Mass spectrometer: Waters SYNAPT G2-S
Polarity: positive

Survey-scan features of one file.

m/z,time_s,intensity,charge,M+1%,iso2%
643.324,724,2.4e2,-,-,-
954.713,724,2.3e2,-,-,-
405.284,724,2.3e2,-,-,-
415.339,724,5.1e2,-,-,-
615.271,724,4.5e2,-,-,-
469.410,724,3.6e2,-,-,-
569.311,724,3.4e2,-,-,-
322.333,724,3.3e2,-,-,-
981.592,724,2.6e2,-,-,-
383.301,725,4.4e2,-,-,-
195.146,725,4.0e2,-,-,-
760.460,725,3.7e2,-,-,-
644.496,725,3.6e2,-,-,-
429.057,725,3.1e2,-,-,-
496.433,725,2.6e2,-,-,-
351.122,725,4.6e2,-,-,-
364.335,725,4.4e2,-,-,-
140.026,725,3.5e2,-,-,-
405.279,725,2.7e2,-,-,-
532.401,725,2.7e2,-,-,-
504.194,725,5.2e2,-,-,-
767.661,725,4.2e2,-,-,-
187.167,725,3.8e2,-,-,-
381.272,725,3.7e2,-,-,-
279.255,725,3.7e2,-,-,-
457.333,725,3.7e2,-,-,-
99.006,725,3.5e2,-,-,-
539.291,725,3.0e2,-,-,-
928.714,725,2.9e2,-,-,-
205.109,725,2.8e2,-,-,-
576.299,725,2.5e2,-,-,-
336.150,725,5.0e2,-,-,-
393.329,725,4.9e2,-,-,-
1007.333,725,3.7e2,-,-,-
488.376,725,3.2e2,-,-,-
579.335,725,3.2e2,-,-,-
151.120,725,3.0e2,-,-,-
628.396,725,3.0e2,-,-,-
519.207,725,2.2e2,-,-,-
760.469,726,4.3e2,-,-,-
91.075,726,4.3e2,-,-,-
622.809,726,4.1e2,-,-,-
386.313,726,3.9e2,-,-,-
591.270,726,3.8e2,-,-,-
139.146,726,2.7e2,-,-,-
305.327,726,2.3e2,-,-,-
511.204,726,4.2e2,-,-,-
929.711,726,3.3e2,-,-,-
716.435,726,3.3e2,-,-,-
619.323,726,3.7e2,-,-,-
264.087,726,3.2e2,-,-,-
928.702,726,3.1e2,-,-,-
441.315,726,3.1e2,-,-,-
618.630,726,3.0e2,-,-,-
716.443,726,2.8e2,-,-,-
350.273,726,2.7e2,-,-,-
333.359,726,2.6e2,-,-,-
911.723,726,2.3e2,-,-,-
621.350,727,5.0e2,-,-,-
579.311,727,4.8e2,-,-,-
761.465,727,2.5e2,-,-,-
623.304,727,4.2e2,-,-,-
395.294,727,3.7e2,-,-,-
600.313,727,3.3e2,-,-,-
459.191,727,2.8e2,-,-,-
383.297,727,2.7e2,-,-,-
893.532,727,4.6e2,-,-,-
335.299,727,3.8e2,-,-,-
540.461,727,3.6e2,-,-,-
730.935,727,3.3e2,-,-,-
89.081,727,2.5e2,-,-,-
321.263,727,2.4e2,-,-,-
369.372,727,2.3e2,-,-,-
937.556,728,5.1e2,-,-,-
782.646,728,4.6e2,-,-,-
621.277,728,4.0e2,-,-,-
272.283,728,3.2e2,-,-,-
551.304,728,2.6e2,-,-,-
452.410,728,2.3e2,-,-,-
792.670,728,3.9e2,-,-,-
644.497,728,3.5e2,-,-,-
633.275,728,2.9e2,-,-,-
631.629,728,2.9e2,-,-,-
521.332,728,2.5e2,-,-,-
294.265,728,2.3e2,-,-,-
487.246,728,5.1e2,-,-,-
622.347,728,2.6e2,-,-,-
342.117,728,2.5e2,-,-,-
422.364,728,2.4e2,-,-,-
567.347,729,4.7e2,-,-,-
457.325,729,3.5e2,-,-,-
272.281,729,5.3e2,-,-,-
508.021,729,3.9e2,-,-,-
425.337,729,3.2e2,-,-,-
731.438,729,3.1e2,-,-,-
655.388,729,2.8e2,-,-,-
955.723,729,2.6e2,-,-,-
644.507,729,2.4e2,-,-,-
158.120,730,4.0e2,-,-,-
285.357,730,3.8e2,-,-,-
561.408,730,3.1e2,-,-,-
419.333,730,2.7e2,-,-,-
285.313,730,2.3e2,-,-,-
518.716,731,2.7e2,-,-,-
489.335,731,2.7e2,-,-,-
627.774,731,2.6e2,-,-,-
391.362,731,2.6e2,-,-,-
605.615,731,5.2e2,-,-,-
401.305,731,3.5e2,-,-,-
366.300,731,3.1e2,-,-,-
980.585,731,2.3e2,-,-,-
547.244,732,5.2e2,-,-,-
531.271,732,5.1e2,-,-,-
319.246,732,2.3e2,-,-,-
1036.373,732,3.8e2,-,-,-
473.339,732,3.1e2,-,-,-
417.347,732,2.9e2,-,-,-
594.775,732,2.8e2,-,-,-
383.206,732,2.8e2,-,-,-
258.302,732,5.0e2,-,-,-
261.150,732,3.7e2,-,-,-
333.356,732,3.5e2,-,-,-
793.672,732,3.0e2,-,-,-
457.342,732,2.7e2,-,-,-
467.388,732,2.6e2,-,-,-
644.497,732,2.5e2,-,-,-
769.124,733,3.3e2,-,-,-
457.306,733,2.3e2,-,-,-
417.355,733,5.5e2,-,-,-
385.197,733,5.3e2,-,-,-
453.298,733,5.2e2,-,-,-
385.315,733,4.7e2,-,-,-
445.309,733,3.0e2,-,-,-
194.140,733,2.4e2,-,-,-
909.709,733,2.4e2,-,-,-
399.346,733,3.2e2,-,-,-
787.593,733,2.3e2,-,-,-
433.349,733,2.3e2,-,-,-
911.719,733,3.6e2,-,-,-
583.331,733,2.9e2,-,-,-
605.622,733,2.4e2,-,-,-
509.432,733,2.4e2,-,-,-
929.713,734,3.7e2,-,-,-
290.110,734,3.7e2,-,-,-
1020.363,734,3.3e2,-,-,-
305.325,734,2.9e2,-,-,-
568.342,734,2.7e2,-,-,-
430.340,734,2.7e2,-,-,-
282.301,734,2.5e2,-,-,-
457.326,734,2.4e2,-,-,-
437.332,734,4.2e2,-,-,-
441.313,734,3.1e2,-,-,-
330.274,734,3.0e2,-,-,-
372.368,735,4.2e2,-,-,-
510.703,735,3.4e2,-,-,-
415.338,735,3.4e2,-,-,-
925.695,735,3.1e2,-,-,-
604.335,735,2.7e2,-,-,-
425.341,735,2.5e2,-,-,-
771.599,735,2.5e2,-,-,-
230.113,735,2.5e2,-,-,-
424.381,735,5.3e2,-,-,-
937.567,735,3.8e2,-,-,-
417.360,735,3.6e2,-,-,-
366.164,735,3.1e2,-,-,-
409.301,735,2.3e2,-,-,-
377.346,735,4.0e2,-,-,-
319.245,735,2.5e2,-,-,-
280.287,735,2.4e2,-,-,-
399.378,735,4.4e2,-,-,-
325.233,735,4.0e2,-,-,-
893.542,735,3.6e2,-,-,-
606.556,735,3.3e2,-,-,-
604.602,735,2.9e2,-,-,-
551.303,735,2.4e2,-,-,-
296.317,735,4.5e2,-,-,-
371.347,735,3.1e2,-,-,-
980.584,735,2.9e2,-,-,-
508.017,735,2.6e2,-,-,-
397.329,735,2.6e2,-,-,-
474.364,736,3.6e2,-,-,-
531.274,736,3.0e2,-,-,-
771.614,736,2.7e2,-,-,-
361.254,736,2.6e2,-,-,-
121.052,736,2.5e2,-,-,-
183.218,736,2.2e2,-,-,-
518.710,736,5.5e2,-,-,-
623.307,736,4.0e2,-,-,-
170.152,736,3.6e2,-,-,-
408.359,736,3.2e2,-,-,-
444.351,736,2.4e2,-,-,-
579.544,736,2.2e2,-,-,-
849.516,736,4.9e2,-,-,-
350.276,736,3.4e2,-,-,-
1132.775,736,3.2e2,-,-,-
631.632,736,3.1e2,1,52,-
151.120,736,2.5e2,-,-,-
425.389,736,2.4e2,-,-,-
241.259,736,2.3e2,-,-,-
730.935,736,2.3e2,-,-,-
